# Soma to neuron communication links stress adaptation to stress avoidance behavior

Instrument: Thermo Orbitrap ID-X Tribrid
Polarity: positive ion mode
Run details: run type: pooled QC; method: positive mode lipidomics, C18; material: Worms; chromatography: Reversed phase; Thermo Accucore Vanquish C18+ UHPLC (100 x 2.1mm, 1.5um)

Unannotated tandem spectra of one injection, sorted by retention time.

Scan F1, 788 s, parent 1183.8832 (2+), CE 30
• 181.4742 43
• 184.0736 100
• 240.9865 47
• 373.1836 41
• 380.7608 57
• 458.8497 57
• 460.3167 45

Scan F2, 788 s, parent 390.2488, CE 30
• 55.9766 13
• 109.5237 13
• 149.0225 100
• 238.5593 13
• 302.9952 16
• 304.6408 14

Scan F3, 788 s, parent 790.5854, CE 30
• 86.0960 5
• 87.0996 2
• 184.0731 100
• 185.0765 42
• 186.0777 33
• 187.0814 5

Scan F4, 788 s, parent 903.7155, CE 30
• 184.0732 100
• 284.7558 4
• 300.0155 8
• 301.0118 6
• 302.0082 3
• 406.2818 3
• 504.3467 13
• 505.3492 7
• 786.6078 6

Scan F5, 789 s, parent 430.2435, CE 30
• 55.5755 100
• 85.8287 87
• 117.1955 89
• 146.3379 97
• 369.4791 94

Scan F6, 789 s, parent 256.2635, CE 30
• 51.1859 17
• 91.3179 17
• 128.4943 17
• 149.2032 17
• 205.3633 20
• 256.2641 100

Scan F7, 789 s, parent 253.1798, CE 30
• 112.0743 98
• 184.8121 99
• 202.9787 100
• 250.2805 92

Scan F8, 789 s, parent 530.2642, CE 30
• 88.2019 79
• 94.9726 100
• 132.3503 78
• 264.8247 93
• 528.6789 82

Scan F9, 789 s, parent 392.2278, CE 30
• 76.0542 12
• 87.9262 11
• 90.9141 12
• 149.0233 100
• 150.0270 42
• 167.0346 13
• 363.9924 10

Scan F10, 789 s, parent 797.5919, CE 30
• 86.0962 3
• 184.0732 100

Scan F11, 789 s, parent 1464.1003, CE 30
• 164.1016 12
• 184.0733 100
• 211.2057 11

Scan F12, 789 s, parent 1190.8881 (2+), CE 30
• 184.0731 100
• 197.7265 6
• 357.4904 6
• 504.3459 22
• 603.5460 7
• 625.5180 20
• 749.5113 18
• 750.5204 7
• 786.6021 14
• 787.5986 9
• 808.5785 35
• 809.5825 8

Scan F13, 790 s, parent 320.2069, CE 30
• 111.9163 69
• 113.0591 100
• 208.8851 73
• 266.2022 89

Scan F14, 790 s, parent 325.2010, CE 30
• 50.6096 74
• 55.0448 70
• 56.7430 81
• 72.2369 83
• 77.5318 84
• 212.3845 84
• 221.8425 100

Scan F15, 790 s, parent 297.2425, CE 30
• 50.8952 72
• 52.0718 85
• 65.9913 73
• 75.9217 74
• 77.0479 78
• 99.0731 100
• 105.8654 89
• 106.9835 76
• 110.9481 72
• 114.8389 82
• 125.8718 75
• 129.0121 80
• 149.1372 73
• 153.9460 76
• 165.9547 76
• 168.9384 87
• 171.9349 73
• 180.1617 90
• 190.9574 87
• 191.9951 78
• 209.9031 87
• 221.7812 79
• 223.7908 86
• 230.0477 78
• 233.0961 72
• 243.2180 72
• 246.0349 81
• 246.0654 93
• 248.9272 78
• 259.8994 82
• 267.0427 72
• 272.0581 73
• 273.7378 82
• 276.2946 73
• 293.8723 78
• 294.8245 90

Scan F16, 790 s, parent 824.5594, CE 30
• 184.0731 100
• 185.0763 5

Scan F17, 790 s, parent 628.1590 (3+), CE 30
• 154.0226 76
• 158.4064 78
• 159.8414 78
• 192.4694 100
• 227.6194 77
• 228.5596 75
• 228.8696 79
• 246.0735 78
• 303.1913 82
• 365.5483 84
• 390.5611 88
• 415.2565 78
• 426.6787 78
• 427.6487 88
• 478.9869 77
• 506.4507 76
• 518.6910 84
• 609.3644 83
• 696.2594 79
• 718.9283 80
• 822.6184 85
• 880.9811 86
• 888.8610 85
• 930.1263 82
• 982.0554 85
• 993.1033 81
• 1010.5433 75
• 1119.8179 89
• 1238.3778 80
• 1360.0449 86
• 1392.5155 76
• 1500.7295 85
• 1552.9358 76
• 1631.6658 82
• 1795.4569 74
• 1853.7488 86

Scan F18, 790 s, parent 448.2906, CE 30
• 213.2241 85
• 230.7526 100
• 409.4268 98

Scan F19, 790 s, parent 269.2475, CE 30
• 93.0941 93
• 109.1005 92
• 140.1477 100
• 202.7887 71

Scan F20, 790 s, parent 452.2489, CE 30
• 50.9196 80
• 78.8994 79
• 91.9624 100
• 219.8047 86

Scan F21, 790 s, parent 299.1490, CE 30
• 69.0775 77
• 86.0794 100
• 91.0484 85
• 157.0117 94
• 241.9039 86

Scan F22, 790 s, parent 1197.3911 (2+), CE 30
• 184.0735 100
• 273.1999 24
• 300.5332 27
• 384.1958 27
• 483.9347 27
• 504.3413 50
• 625.5217 26
• 1480.1633 27

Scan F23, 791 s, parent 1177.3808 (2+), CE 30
• 184.0733 100
• 300.3014 8
• 322.8905 8
• 504.3418 14
• 658.8730 8
• 808.5746 8
• 809.5776 10
• 1849.2957 10

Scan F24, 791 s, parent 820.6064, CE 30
• 86.0964 26
• 146.9816 100
• 184.0735 74
• 431.2979 10
• 605.5502 41
• 615.5341 26
• 637.5122 78
• 761.5126 41

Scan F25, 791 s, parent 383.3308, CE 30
• 56.1737 21
• 56.4551 20
• 66.5383 19
• 148.1955 21
• 151.6046 23
• 188.4013 18
• 383.3307 100

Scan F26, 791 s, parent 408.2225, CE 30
• 53.0783 76
• 62.9140 77
• 116.9695 90
• 268.3342 100

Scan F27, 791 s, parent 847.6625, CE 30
• 92.2570 25
• 146.9808 41
• 184.0735 100
• 185.0770 55

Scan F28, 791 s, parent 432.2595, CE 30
• 52.7010 90
• 88.1117 98
• 103.0329 88
• 104.0680 88
• 124.1854 89
• 291.5201 100

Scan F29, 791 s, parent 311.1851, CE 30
• 75.2472 84
• 94.5743 100
• 281.5649 94

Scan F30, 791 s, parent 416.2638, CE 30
• 114.9248 83
• 219.7806 95
• 307.9451 87
• 330.1269 100
• 384.3210 96
